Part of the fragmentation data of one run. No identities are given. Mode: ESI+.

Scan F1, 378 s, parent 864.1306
Peak m/z, Abundance
102.0508, 35
111.0543, 4
113.0409, 6
117.0718, 7
124.0603, 40
131.0493, 7
133.0642, 100
134.0674, 6
144.0529, 6
146.0697, 25
155.0731, 18
159.0758, 5
166.0625, 3
168.0791, 12
175.0667, 8
177.0829, 50
178.0858, 5
190.0867, 5
199.0909, 8
219.0857, 3
221.1015, 20
309.1389, 3

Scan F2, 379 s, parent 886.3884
Peak m/z, Abundance
102.0511, 30
113.0413, 5
117.0715, 6
124.0604, 35
131.0488, 7
133.0643, 100
134.0671, 7
144.0533, 7
146.0697, 26
155.0732, 17
159.0751, 5
166.0625, 6
168.0791, 11
175.0670, 11
177.0833, 63
178.0860, 5
188.0724, 4
190.0894, 6
199.0917, 9
219.0856, 4
221.1020, 14
265.1207, 6

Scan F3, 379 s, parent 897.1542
Peak m/z, Abundance
102.0522, 35
113.0423, 7
115.0586, 4
117.0727, 9
124.0617, 38
131.0494, 8
133.0656, 100
134.0686, 7
144.0552, 10
146.0712, 30
155.0746, 19
159.0764, 6
166.0645, 6
168.0805, 14
175.0689, 10
177.0847, 61
178.0876, 4
190.0898, 6
199.0934, 9
219.0887, 4
221.1038, 21
265.1227, 8

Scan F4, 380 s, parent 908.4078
Peak m/z, Abundance
102.0516, 31
113.0422, 5
117.0729, 9
124.0616, 36
131.0500, 7
133.0657, 100
134.0692, 5
144.0548, 9
146.0711, 28
155.0749, 19
166.0642, 11
168.0806, 14
175.0679, 10
177.0851, 72
178.0890, 4
188.0741, 8
190.0900, 8
199.0940, 10
219.0880, 4
221.1040, 18
243.1125, 4
265.1220, 6

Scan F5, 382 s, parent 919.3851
Peak m/z, Abundance
102.0487, 35
113.0382, 7
117.0690, 10
124.0574, 42
129.0775, 5
131.0450, 12
133.0614, 100
134.0632, 7
144.0497, 10
146.0662, 29
155.0697, 21
159.0718, 6
166.0581, 7
168.0756, 15
175.0640, 7
177.0789, 73
178.0820, 5
190.0829, 7
199.0880, 11
219.0793, 6
221.0966, 18
243.1046, 5

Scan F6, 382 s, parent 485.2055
Peak m/z, Abundance
102.0481, 50
117.0238, 10
124.0575, 54
131.0343, 16
133.0613, 100
137.0366, 15
138.0065, 19
139.0263, 12
146.0661, 42
147.0092, 18
152.0280, 16
155.0691, 20
160.0151, 16
174.0403, 30
175.0625, 11
177.0790, 61
182.0242, 12
189.0099, 17
190.0803, 15
196.0529, 11
321.0678, 14
393.1368, 12

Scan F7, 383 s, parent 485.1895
Peak m/z, Abundance
102.0448, 52
115.0496, 7
117.0665, 8
124.0530, 40
131.0399, 15
133.0568, 100
137.0345, 11
138.0025, 13
139.0216, 15
144.0455, 10
146.0614, 32
147.0034, 13
152.0267, 15
155.0647, 9
159.0658, 7
174.0349, 13
177.0727, 53
196.0410, 21
218.0471, 11
221.0891, 10
437.1412, 10
481.1577, 11

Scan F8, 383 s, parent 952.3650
Peak m/z, Abundance
102.0454, 26
113.0354, 6
117.0650, 14
124.0533, 28
131.0408, 9
133.0571, 100
134.0602, 6
144.0446, 10
146.0610, 27
155.0650, 15
166.0539, 9
168.0703, 15
175.0567, 11
177.0730, 55
178.0755, 6
188.0605, 8
190.0773, 10
199.0803, 9
210.0704, 7
219.0715, 10
221.0890, 15
265.1053, 5

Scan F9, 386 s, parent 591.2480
Peak m/z, Abundance
102.0488, 50
111.0518, 6
117.0690, 6
124.0574, 51
133.0614, 100
134.0638, 6
137.0366, 6
138.0068, 6
144.0498, 18
146.0660, 33
155.0699, 16
159.0711, 5
166.0586, 11
168.0753, 11
175.0620, 7
177.0789, 57
178.0820, 5
188.0672, 7
190.0847, 6
221.0973, 13
393.1340, 6
525.1912, 5

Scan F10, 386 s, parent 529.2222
Peak m/z, Abundance
102.0483, 77
124.0576, 48
131.0345, 33
133.0607, 100
138.0067, 43
139.0263, 19
144.0491, 45
146.0650, 31
147.0096, 34
152.0317, 31
160.0152, 21
166.0569, 21
168.0747, 16
174.0403, 26
177.0776, 72
196.0475, 36
204.0330, 16
204.9796, 16
233.0312, 20
240.0678, 19
248.0589, 15
525.1853, 18

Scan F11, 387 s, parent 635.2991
Peak m/z, Abundance
102.0538, 40
124.0634, 43
133.0674, 100
138.0111, 25
144.0555, 45
146.0742, 37
147.0171, 30
155.0809, 21
157.0614, 20
160.0235, 37
163.0061, 20
166.0678, 32
168.0857, 26
174.0518, 24
177.0872, 87
188.0771, 40
189.0195, 19
207.0264, 22
221.1044, 26
226.0557, 21
251.0461, 23
277.0582, 23

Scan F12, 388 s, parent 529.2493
Peak m/z, Abundance
102.0541, 60
124.0641, 57
131.0456, 8
133.0679, 100
137.0435, 7
138.0138, 11
144.0571, 12
146.0740, 26
147.0169, 11
152.0385, 7
155.0779, 14
160.0242, 12
166.0664, 14
174.0488, 10
177.0876, 47
178.0923, 8
196.0586, 8
221.1098, 7
240.0778, 7
277.0565, 6
437.1754, 8
481.1958, 7

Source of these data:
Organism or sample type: Homo sapiens
Instrument: maXis
Preparation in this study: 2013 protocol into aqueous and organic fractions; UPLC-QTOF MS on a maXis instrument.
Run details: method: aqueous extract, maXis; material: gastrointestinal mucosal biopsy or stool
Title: Human dataset
Accession: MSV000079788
